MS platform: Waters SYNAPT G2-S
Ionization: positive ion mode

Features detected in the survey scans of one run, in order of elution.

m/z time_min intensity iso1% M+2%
332.955 2.60 5.1e2 - -
1059.195 2.61 4.0e2 - -
1132.201 2.62 4.7e2 53 -
374.305 2.62 4.5e2 - -
322.710 2.62 4.1e2 - -
614.124 2.62 4.1e2 - -
300.296 2.62 4.0e2 - -
515.184 2.62 4.5e2 - -
269.276 2.68 5.0e2 - -
688.131 2.68 6.6e2 - -
710.142 2.68 4.4e2 - -
332.948 2.69 4.6e2 - -
374.341 2.69 4.0e2 - -
154.072 2.71 5.1e2 - -
710.135 2.72 4.7e2 - -
256.941 2.72 4.2e2 - -
332.879 2.76 4.3e2 - -
909.153 2.76 4.2e2 - -
752.158 2.77 7.2e2 - -
1130.198 2.78 8.1e2 - -
613.122 2.80 7.8e2 - -
240.208 2.80 5.2e2 - -
332.273 2.80 4.9e2 42 -
910.169 2.82 7.2e2 - -
340.982 2.84 4.2e2 - -
763.147 2.85 4.3e2 - -
256.938 2.85 5.8e2 - -
429.047 2.86 5.0e2 - -
762.143 2.88 8.3e2 - -
96.913 2.88 8.2e2 - -
488.463 2.88 5.8e2 - -
280.069 2.88 5.6e2 - -
332.908 2.88 4.1e2 - -
348.289 2.89 6.6e2 - -
1056.204 2.89 8.0e2 - -
570.542 2.89 6.9e2 - -
614.124 2.89 4.7e2 - -
688.138 2.89 4.2e2 - -
1130.216 2.89 7.9e2 - -
542.511 2.89 4.1e2 - -
910.165 2.91 6.8e2 - -
1059.192 2.91 4.6e2 - -
253.094 2.92 6.4e2 - -
1058.187 2.93 6.3e2 - -
1057.176 2.93 5.3e2 - -
835.146 2.94 6.6e2 - -
182.064 2.94 5.5e2 - -
332.900 2.94 4.4e2 - -
762.152 3.02 4.9e2 - -
346.313 3.04 4.3e2 - -
752.169 3.05 5.4e2 - -
910.174 3.08 6.2e2 - -
752.163 3.09 8.0e2 - -
551.577 3.09 5.8e2 - -
256.940 3.09 4.3e2 - -
1132.204 3.09 5.1e2 - -
688.131 3.10 6.1e2 30 -
710.135 3.11 5.9e2 - -
984.171 3.14 4.6e2 - -
538.112 3.14 6.0e2 - -
688.133 3.14 6.0e2 - -
332.945 3.14 4.6e2 - -
1130.217 3.21 4.8e2 - -
1131.214 3.22 5.6e2 - -
241.250 3.23 6.5e2 - -
836.154 3.25 6.5e2 - -
542.512 3.26 4.9e2 - -
614.122 3.26 4.2e2 - -
947.192 3.27 4.1e2 - -
1058.199 3.28 5.3e2 - -
240.209 3.29 5.7e2 - -
984.168 3.30 5.2e2 - -
326.702 3.30 4.2e2 - -
280.070 3.30 7.8e2 - -
836.160 3.30 6.3e2 - -
762.153 3.30 5.9e2 - -
1128.217 3.30 5.7e2 - -
157.998 3.30 4.8e2 - -
710.133 3.31 6.3e2 - -
1132.200 3.31 5.3e2 - -
340.676 3.31 4.2e2 - -
285.306 3.31 7.4e2 - -
346.313 3.31 3.9e2 - -
285.309 3.35 4.7e2 - -
114.882 3.36 6.8e2 - -
1058.186 3.36 5.7e2 - -
1058.195 3.37 4.8e2 - -
154.072 3.38 5.4e2 - -
538.110 3.40 6.4e2 - -
96.913 3.44 7.6e2 - -
240.209 3.45 6.6e2 - -
340.984 3.45 4.0e2 - -
429.047 3.49 5.6e2 - -
710.138 3.53 4.6e2 - -
429.043 3.53 4.4e2 - -
1132.206 3.56 4.0e2 - -
836.164 3.58 6.1e2 - -
307.099 3.58 4.1e2 - -
388.356 3.59 7.2e2 - -
253.094 3.59 5.3e2 - -
551.577 3.59 7.3e2 - -
538.111 3.59 6.3e2 - -
688.138 3.59 5.5e2 - -
503.059 3.59 5.4e2 - -
516.191 3.59 5.5e2 - -
398.629 3.59 4.1e2 - -
762.147 3.60 6.3e2 - -
460.436 3.60 5.9e2 - -
202.160 3.60 4.9e2 - -
348.290 3.60 6.3e2 - -
194.101 3.60 5.4e2 - -
910.178 3.60 5.1e2 - -
837.154 3.60 4.3e2 - -
752.166 3.61 6.1e2 - -
269.073 3.62 6.6e2 - -
1054.207 3.62 5.9e2 - -
414.996 3.62 4.3e2 - -
537.116 3.66 5.3e2 - -
982.197 3.70 6.0e2 - -
182.063 3.73 6.1e2 - -
1131.215 3.73 4.9e2 - -
306.281 3.73 4.5e2 - -
1058.200 3.73 4.1e2 - -
613.127 3.73 5.0e2 - -
570.542 3.73 6.5e2 - -
688.131 3.76 6.9e2 - -
335.309 3.76 6.2e2 - -
460.429 3.76 4.2e2 - -
613.121 3.76 7.4e2 - -
836.152 3.78 7.7e2 - -
1132.198 3.80 5.4e2 46 -
762.151 3.80 6.1e2 - -
226.085 3.80 4.9e2 - -
516.196 3.80 4.4e2 - -
984.180 3.81 8.1e2 - -
836.161 3.82 5.3e2 36 -
752.167 3.88 7.2e2 - -
332.272 3.88 4.1e2 - -
111.081 3.90 5.6e2 - -
128.106 3.90 4.6e2 - -
1054.180 3.92 5.5e2 - -
516.490 3.93 7.4e2 - -
327.350 3.93 6.8e2 - -
280.069 3.93 6.0e2 - -
402.370 3.94 5.3e2 - -
542.513 3.94 5.1e2 - -
1130.214 3.94 5.0e2 - -
324.123 3.94 4.4e2 - -
488.463 3.94 4.9e2 - -
1131.187 3.94 4.4e2 - -
460.431 3.97 5.5e2 - -
398.631 3.98 4.0e2 - -
324.704 3.98 4.8e2 - -
836.155 3.99 7.7e2 34 -
346.277 3.99 4.8e2 - -
114.882 3.99 7.1e2 - -
984.180 4.04 6.0e2 - -
253.095 4.04 4.3e2 - -
762.148 4.04 7.2e2 - -
710.139 4.04 5.5e2 47 -
551.577 4.05 6.6e2 - -
1058.189 4.14 6.9e2 - -
538.110 4.14 6.2e2 - -
516.192 4.14 5.1e2 - -
1132.197 4.14 4.4e2 44 -
837.151 4.15 4.8e2 - -
429.049 4.15 4.1e2 - -
326.342 4.18 5.9e2 - -
762.143 4.22 6.9e2 - -
170.113 4.22 4.1e2 - -
241.249 4.23 7.1e2 - -
154.071 4.24 6.4e2 - -
910.162 4.24 5.9e2 - -
194.099 4.24 8.1e2 - -
688.137 4.26 4.2e2 - -
836.161 4.27 4.7e2 - -
240.209 4.28 6.7e2 - -
348.292 4.28 6.5e2 34 -
613.128 4.28 4.3e2 - -
332.895 4.29 4.0e2 - -
537.156 4.35 6.0e2 - -
402.401 4.35 4.8e2 - -
910.237 4.37 5.7e2 - -
429.080 4.37 4.5e2 - -
516.532 4.37 6.3e2 - -
503.099 4.37 4.8e2 - -
335.336 4.37 6.2e2 - -
1058.277 4.37 4.7e2 - -
488.505 4.38 5.2e2 - -
280.093 4.38 4.2e2 - -
348.320 4.38 7.7e2 - -
355.064 4.38 6.5e2 32 -
111.090 4.38 5.3e2 - -
551.621 4.39 5.3e2 - -
388.387 4.39 6.3e2 - -
1058.260 4.39 4.2e2 - -
762.194 4.44 5.2e2 - -
202.177 4.45 4.3e2 - -
551.623 4.46 4.4e2 - -
984.254 4.47 7.8e2 - -
